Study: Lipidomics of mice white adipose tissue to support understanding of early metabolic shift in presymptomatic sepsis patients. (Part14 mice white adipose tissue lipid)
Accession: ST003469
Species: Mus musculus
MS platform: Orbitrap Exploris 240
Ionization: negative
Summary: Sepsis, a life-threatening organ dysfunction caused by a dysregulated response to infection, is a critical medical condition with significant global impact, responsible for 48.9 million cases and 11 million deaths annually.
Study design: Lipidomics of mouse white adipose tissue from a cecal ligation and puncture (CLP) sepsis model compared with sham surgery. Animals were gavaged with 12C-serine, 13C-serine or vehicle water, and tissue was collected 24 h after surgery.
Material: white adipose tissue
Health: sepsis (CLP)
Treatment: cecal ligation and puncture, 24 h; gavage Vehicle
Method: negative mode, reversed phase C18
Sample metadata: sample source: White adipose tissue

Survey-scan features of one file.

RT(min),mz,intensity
9.69,923.582,3.5e5
9.70,858.526,5.0e5
9.70,743.139,1.8e5
9.71,920.496,3.1e5
9.71,1013.088,2.2e5
9.71,990.565,1.6e5
9.73,922.578,6.7e5
9.73,686.513,6.4e5
9.73,1087.128,5.6e5
9.73,844.562,2.5e5
9.73,461.116,2.2e5
9.73,882.552,2.0e5
9.73,926.514,1.5e5
9.73,847.581,1.5e5
9.74,960.549,6.3e5
9.74,820.563,3.9e5
9.74,593.122,1.9e5
9.75,898.578,1.2e6
9.75,914.550,1.7e5
9.76,1028.536,2.9e5
9.76,1021.518,1.7e5
9.76,1090.508,1.6e5
9.79,256.955,5.6e5
9.79,966.564,2.6e5
9.79,1029.540,1.5e5
9.81,996.076,1.8e5
9.82,992.073,2.1e5
9.84,880.606,7.5e5
9.84,210.950,6.9e5
9.84,660.497,3.9e5
9.84,612.521,2.5e5
9.84,718.298,2.4e5
9.84,690.508,2.4e5
9.84,728.328,1.7e5
9.86,1028.160,2.1e5
9.87,775.548,2.0e5
9.88,738.536,1.6e5
9.89,1071.167,4.1e5
9.91,793.554,2.6e5
9.91,624.521,2.2e5
9.99,816.515,2.0e5
10.01,984.206,2.0e5
10.04,743.139,3.0e5
10.05,985.204,1.8e5
10.05,728.523,1.6e5
10.06,239.949,4.3e5
10.06,225.897,3.6e5
10.06,299.002,2.9e5
10.06,745.138,1.6e5
10.07,766.539,5.0e5
10.07,792.574,3.7e5
10.07,608.526,1.8e5
10.08,229.921,2.9e5
10.08,983.205,2.1e5
10.08,820.562,1.8e5
10.09,838.596,6.5e5
10.09,555.384,1.9e5
10.10,595.100,2.2e5
10.10,1036.117,2.1e5
10.10,1028.182,1.9e5
10.10,1028.536,1.6e5
10.10,1074.093,1.6e5
10.11,804.106,4.8e5
10.11,1079.188,2.0e5
10.12,898.578,5.1e5
10.12,960.549,3.1e5
10.12,816.470,1.9e5
10.12,308.908,1.5e5
10.13,1012.202,1.6e5
10.14,1003.170,1.8e5
10.16,754.500,3.2e5
10.16,879.142,2.9e5
10.16,848.487,1.6e5
10.17,1011.203,1.9e5
10.18,512.166,2.7e5
10.19,846.481,9.5e5
10.19,852.498,3.6e5
10.19,976.439,2.2e5
10.19,801.496,1.6e5
10.20,1434.054,2.6e5
10.20,774.482,2.4e5
10.20,862.452,2.2e5
10.20,975.438,1.9e5
10.20,878.491,1.6e5
10.21,856.606,5.4e5
10.21,914.468,5.4e5
10.21,492.109,2.5e5
10.21,861.446,2.3e5
10.21,1044.426,1.7e5
10.21,830.507,1.7e5
10.22,502.138,3.8e5
10.22,954.122,2.8e5
10.22,982.455,2.1e5
10.22,800.485,1.8e5
10.23,814.491,2.2e5
10.24,953.121,2.5e5
10.25,229.874,3.0e5
10.25,271.921,1.8e5
10.26,221.842,6.3e5
10.26,504.135,2.5e5
